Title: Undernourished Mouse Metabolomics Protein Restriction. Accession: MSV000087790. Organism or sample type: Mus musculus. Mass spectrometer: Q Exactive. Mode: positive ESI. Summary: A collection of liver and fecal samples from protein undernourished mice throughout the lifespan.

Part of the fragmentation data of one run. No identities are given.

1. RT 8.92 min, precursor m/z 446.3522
55.0561 6
69.0720 10
95.0884 10
122.0763 7
123.0842 11
150.0720 18
151.0798 100
152.0878 9
165.0959 33
166.0993 10
191.1123 17
400.3444 8
428.3385 17
446.3510 57

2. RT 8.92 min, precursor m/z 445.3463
55.0561 12
69.0720 19
81.0723 8
83.0880 11
95.0883 7
137.1002 7
149.1006 8
151.0798 9
163.1166 8
165.0959 100
177.0962 10
191.1124 9
205.1283 11
427.3716 10

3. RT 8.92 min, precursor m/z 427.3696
55.0561 11
57.0719 7
69.0720 15
81.0723 8
83.0881 14
95.0883 6
97.1040 5
109.1044 7
137.1001 7
149.1003 7
165.0959 100
191.1126 6
205.1289 9
427.3707 10

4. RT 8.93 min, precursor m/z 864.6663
67.0564 36
69.0720 7
81.0723 33
95.0884 31
105.0730 10
107.0889 15
109.1045 100
127.1156 67
137.1367 17
147.1212 18
165.1324 32
183.1434 59
201.1545 65
383.2888 9

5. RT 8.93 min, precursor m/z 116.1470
55.0561 1
56.0513 1
57.0718 2
60.0463 1
70.0673 5
71.0877 2
72.0830 3
74.0986 48
81.0723 3
98.0993 27
100.1150 1
116.1469 100

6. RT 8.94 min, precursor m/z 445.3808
55.0561 15
69.0720 27
81.0723 11
83.0880 11
95.0884 9
137.1003 9
149.1005 11
151.0799 14
163.1166 9
165.0959 100
177.0963 11
191.1124 10
205.1283 12
427.3716 11

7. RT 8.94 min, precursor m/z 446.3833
69.0720 10
81.0723 6
83.0880 5
95.0884 8
122.0762 6
123.0841 9
150.0720 19
151.0799 100
152.0878 8
165.0960 31
166.0994 9
191.1124 19
400.3448 8
428.3380 20

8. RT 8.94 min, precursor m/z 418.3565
69.0720 7
81.0723 6
95.0885 5
109.0681 4
109.1045 5
121.0684 4
136.0560 15
137.0638 44
138.0717 15
150.0721 5
163.0802 3
175.0810 4
177.0963 36
400.3451 100

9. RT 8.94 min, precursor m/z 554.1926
73.0490 83
91.0601 73
167.0603 5
223.0702 64
225.0494 85
227.0289 7
267.0069 12
268.9852 11
283.0389 11
285.0180 57
297.0909 8
299.0706 54
355.0800 100
371.1114 62

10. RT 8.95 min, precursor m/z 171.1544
55.0561 16
72.0465 97
83.0880 31
89.0736 95
100.1150 14
104.8676 4
171.1543 100

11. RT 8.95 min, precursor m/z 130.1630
57.0718 9
70.0673 1
72.0829 1
74.0257 1
74.0986 11
78.0011 2
84.0833 1
86.0989 1
87.0066 8
88.1147 40
113.9672 2
130.1629 100

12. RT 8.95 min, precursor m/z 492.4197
55.0560 18
57.0718 17
67.0563 9
69.0720 61
81.0724 14
83.0878 24
95.0883 12
97.1041 15
109.1048 10
137.0639 12
151.0802 20
165.0595 10
167.0753 100
429.3488 89
